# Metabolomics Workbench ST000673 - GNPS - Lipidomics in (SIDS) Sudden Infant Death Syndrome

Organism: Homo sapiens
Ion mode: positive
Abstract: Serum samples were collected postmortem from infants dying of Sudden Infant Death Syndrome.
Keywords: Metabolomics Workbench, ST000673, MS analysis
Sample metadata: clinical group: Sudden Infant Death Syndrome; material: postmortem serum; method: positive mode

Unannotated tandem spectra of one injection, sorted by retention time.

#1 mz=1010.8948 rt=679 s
**Vs above 50% of base peak** 1010.907
**M 5-20%** 689.645; 711.630; 625.508; 993.882
**W below 5%** 928.845; 713.637; 601.508; 603.533; 287.238; 737.617; 713.611; 965.855; 269.224; 888.767; 754.699; 715.659; 713.659; 711.669; 625.544; 599.503; 577.512; 965.809; 950.822

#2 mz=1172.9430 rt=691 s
**Vs above 50% of base peak** 1172.950
**M 5-20%** 369.350; 1155.928; 787.588
**W below 5%** 197.078; 1112.893; 769.588; 899.806; 1156.115; 243.212; 233.222; 1137.912; 237.105; 203.179

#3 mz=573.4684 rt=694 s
**Vs above 50% of base peak** 573.464
**M 5-20%** 59.062; 453.179; 513.193; 372.220; 455.221
**W below 5%** 538.394; 556.409; 371.226; 261.112; 356.293; 556.349; 555.401; 538.367; 529.223; 385.343; 182.162; 511.268; 253.982; 102.130; 267.001; 532.361; 185.151; 386.208; 88.111; 267.997; 88.118; 161.131; 556.381; 133.091; 513.821; 513.226; 513.345; 490.266; 450.822; 413.270

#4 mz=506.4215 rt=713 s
**Vs above 50% of base peak** 116.144
**S 20-50%** 506.421
**M 5-20%** 88.113

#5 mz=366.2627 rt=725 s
**Vs above 50% of base peak** 279.093; 88.113
**S 20-50%** 366.263
**M 5-20%** 201.046; 331.252
**W below 5%** 223.107

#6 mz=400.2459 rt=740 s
**Vs above 50% of base peak** 88.113
**S 20-50%** 400.249
**M 5-20%** 383.280
**W below 5%** 271.156; 74.099; 382.316

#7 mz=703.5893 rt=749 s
**Vs above 50% of base peak** 184.073
**W below 5%** 685.566

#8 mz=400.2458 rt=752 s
**Vs above 50% of base peak** 88.113
**S 20-50%** 400.250
**M 5-20%** 383.277; 271.154
**W below 5%** 74.098

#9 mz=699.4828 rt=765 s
**Vs above 50% of base peak** 699.493
**S 20-50%** 601.517
**M 5-20%** 579.535; 639.161
**W below 5%** 595.170; 522.144; 657.171; 638.154; 594.169

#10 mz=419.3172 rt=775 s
**Vs above 50% of base peak** 419.314; 149.023
**M 5-20%** 275.167; 71.087; 293.174; 88.113; 127.147; 402.346; 85.102
**W below 5%** 359.157; 57.074; 89.117; 337.134; 336.196; 167.035; 384.315; 337.105; 318.196

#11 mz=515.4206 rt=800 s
**Vs above 50% of base peak** 515.414
**S 20-50%** 455.224; 329.215
**M 5-20%** 143.015; 437.213; 88.114
**W below 5%** 115.021; 414.267; 55.020; 347.224; 413.266; 116.145; 125.110; 102.127; 101.109; 457.324; 161.024; 89.008; 498.454; 89.115

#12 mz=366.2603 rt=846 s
**Vs above 50% of base peak** 279.093; 88.113
**S 20-50%** 366.264
**M 5-20%** 201.046; 331.252; 223.108
**W below 5%** 282.180

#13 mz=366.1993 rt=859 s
**Vs above 50% of base peak** 279.093; 88.114
**S 20-50%** 366.198
**M 5-20%** 201.045
**W below 5%** 331.252; 223.108

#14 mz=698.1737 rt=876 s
**Vs above 50% of base peak** 638.157; 698.177
**S 20-50%** 594.168
**M 5-20%** 521.140; 656.171

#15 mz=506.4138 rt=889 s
**Vs above 50% of base peak** 116.144
**S 20-50%** 506.418; 88.113

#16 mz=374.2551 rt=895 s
**Vs above 50% of base peak** 88.113; 374.255
**M 5-20%** 102.128; 207.085; 357.295; 357.177; 357.209; 357.259; 356.934; 244.991
**W below 5%** 357.113; 357.123; 95.087; 357.231; 272.942; 265.254

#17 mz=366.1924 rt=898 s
**Vs above 50% of base peak** 279.093; 88.113
**M 5-20%** 201.046
**W below 5%** 331.254; 223.107

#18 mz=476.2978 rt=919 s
**Vs above 50% of base peak** 459.280
**S 20-50%** 221.084; 369.122; 459.173
**M 5-20%** 133.087; 207.032; 441.312; 295.106; 281.051; 88.113; 177.113; 147.064; 89.062; 364.177
**W below 5%** 313.272; 310.150; 393.204; 393.225; 420.232

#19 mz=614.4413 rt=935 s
**Vs above 50% of base peak** 614.446
**M 5-20%** 429.233
**W below 5%** 579.373; 579.532; 555.167; 563.343; 281.015; 133.086; 597.460; 177.114; 100.114; 313.270; 295.028; 267.004; 383.231; 103.041; 191.094; 597.385; 309.041; 89.062; 411.226; 207.124; 235.119; 341.303; 549.318

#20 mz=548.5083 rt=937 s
**Vs above 50% of base peak** 475.413; 548.503; 419.352
**S 20-50%** 149.060; 167.071
**M 5-20%** 107.050; 531.475; 163.111
**W below 5%** 88.114; 531.415

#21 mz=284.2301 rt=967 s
**Vs above 50% of base peak** 88.114; 284.232
**S 20-50%** 267.162
**M 5-20%** 249.184; 199.181; 197.129; 267.195; 114.961; 239.149; 225.123; 183.111; 249.151; 242.150; 267.227; 242.183; 161.096; 102.128; 199.143; 267.137; 201.160
**W below 5%** 155.076; 182.990; 139.087; 84.082; 179.992; 267.121; 142.085; 224.028; 98.984; 127.086; 138.969; 197.157

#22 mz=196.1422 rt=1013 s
**Vs above 50% of base peak** 154.977; 113.951
**S 20-50%** 196.145
**M 5-20%** 69.963; 154.097; 112.051; 71.942; 179.095; 131.961
**W below 5%** 137.107

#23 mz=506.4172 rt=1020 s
**Vs above 50% of base peak** 116.144
**S 20-50%** 506.420; 88.114

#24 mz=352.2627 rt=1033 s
**Vs above 50% of base peak** 279.093
**S 20-50%** 88.114; 335.285; 171.138; 74.098; 335.212
**M 5-20%** 102.128; 269.160; 317.248; 201.048; 251.156; 251.113; 291.981; 335.166; 59.064; 265.163; 293.055; 293.157; 310.177; 223.109; 149.020; 275.114; 317.166
**W below 5%** 86.100; 127.087; 269.117; 334.279; 181.060; 84.082; 292.051; 292.199; 197.130; 101.061; 334.199; 311.119; 292.112

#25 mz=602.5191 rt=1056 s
**Vs above 50% of base peak** 602.513; 88.113
**M 5-20%** 417.258
**W below 5%** 416.259; 525.207; 585.443; 415.254

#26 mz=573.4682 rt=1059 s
**Vs above 50% of base peak** 573.463
**S 20-50%** 59.064
**W below 5%** 513.186; 556.342; 88.112; 261.107; 513.838; 511.096; 469.145; 415.258; 388.221; 372.255; 538.347; 531.293; 511.886; 491.214; 453.182; 407.838; 183.081

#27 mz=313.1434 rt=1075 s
**Vs above 50% of base peak** 149.024; 91.055
**S 20-50%** 313.145
**M 5-20%** 205.087; 164.919
**W below 5%** 296.171; 121.028; 239.066

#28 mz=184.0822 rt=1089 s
**Vs above 50% of base peak** 82.999; 101.009; 124.025
**S 20-50%** 143.055; 184.080; 101.109
**M 5-20%** 84.082; 143.021; 166.085; 142.058; 142.099; 125.108
**W below 5%** 101.953; 142.036; 166.058; 124.078; 100.050; 59.062; 142.979; 166.075; 125.002; 125.031; 161.065

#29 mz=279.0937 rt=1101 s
**Vs above 50% of base peak** 279.092
**S 20-50%** 201.045; 149.023; 158.996; 98.976
**M 5-20%** 219.017
**W below 5%** 159.032; 219.053; 173.051; 205.085; 171.035; 121.029; 88.113; 196.916

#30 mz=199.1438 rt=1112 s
**Vs above 50% of base peak** 98.976
**S 20-50%** 158.012; 199.144; 157.975; 140.001
**M 5-20%** 180.978; 157.096; 54.988; 116.948; 181.030
**W below 5%** 74.098; 97.993; 99.014
